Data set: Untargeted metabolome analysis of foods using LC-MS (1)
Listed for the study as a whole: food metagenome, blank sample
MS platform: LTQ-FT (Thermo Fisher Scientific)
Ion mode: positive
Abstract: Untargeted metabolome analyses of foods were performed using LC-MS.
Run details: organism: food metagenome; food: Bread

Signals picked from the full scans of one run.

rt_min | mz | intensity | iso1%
58.66 | 401.337 | 4.6e4 | 28
58.71 | 726.060 | 8.0e3 | -
58.76 | 332.279 | 9.1e3 | -
58.80 | 1118.607 | 1.5e4 | -
58.80 | 1118.359 | 1.5e4 | -
58.86 | 549.328 | 2.3e4 | -
58.86 | 566.350 | 1.2e4 | -
58.91 | 571.308 | 1.9e4 | -
58.91 | 528.329 | 1.4e4 | -
59.03 | 381.311 | 6.6e4 | 26
59.03 | 1120.607 | 9.4e3 | -
59.03 | 895.449 | 8.9e3 | -
59.08 | 512.297 | 1.8e4 | -
59.08 | 838.551 | 9.0e3 | -
59.19 | 392.283 | 1.2e4 | -
59.26 | 360.275 | 2.7e4 | -
59.26 | 843.094 | 2.1e4 | -
59.26 | 613.829 | 2.0e4 | -
59.26 | 585.414 | 1.8e4 | -
59.26 | 750.200 | 1.6e4 | -
59.26 | 440.267 | 1.5e4 | -
59.26 | 562.070 | 1.4e4 | -
59.26 | 1124.094 | 1.4e4 | -
59.26 | 392.227 | 1.0e4 | -
59.26 | 675.747 | 9.9e3 | -
59.26 | 460.380 | 8.6e3 | -
59.31 | 710.368 | 1.0e5 | -
59.31 | 213.148 | 8.4e4 | -
59.31 | 621.436 | 8.2e4 | 42
59.31 | 1023.629 | 7.9e4 | 63
59.31 | 275.200 | 7.2e4 | 18
59.31 | 603.424 | 5.4e4 | -
59.31 | 639.447 | 4.9e4 | 46
59.31 | 352.248 | 4.3e4 | 23
59.31 | 681.407 | 4.3e4 | 44
59.31 | 383.151 | 4.1e4 | 26
59.31 | 505.351 | 3.6e4 | -
59.31 | 715.371 | 2.5e4 | 30
59.31 | 367.189 | 2.3e4 | -
59.31 | 701.421 | 1.8e4 | -
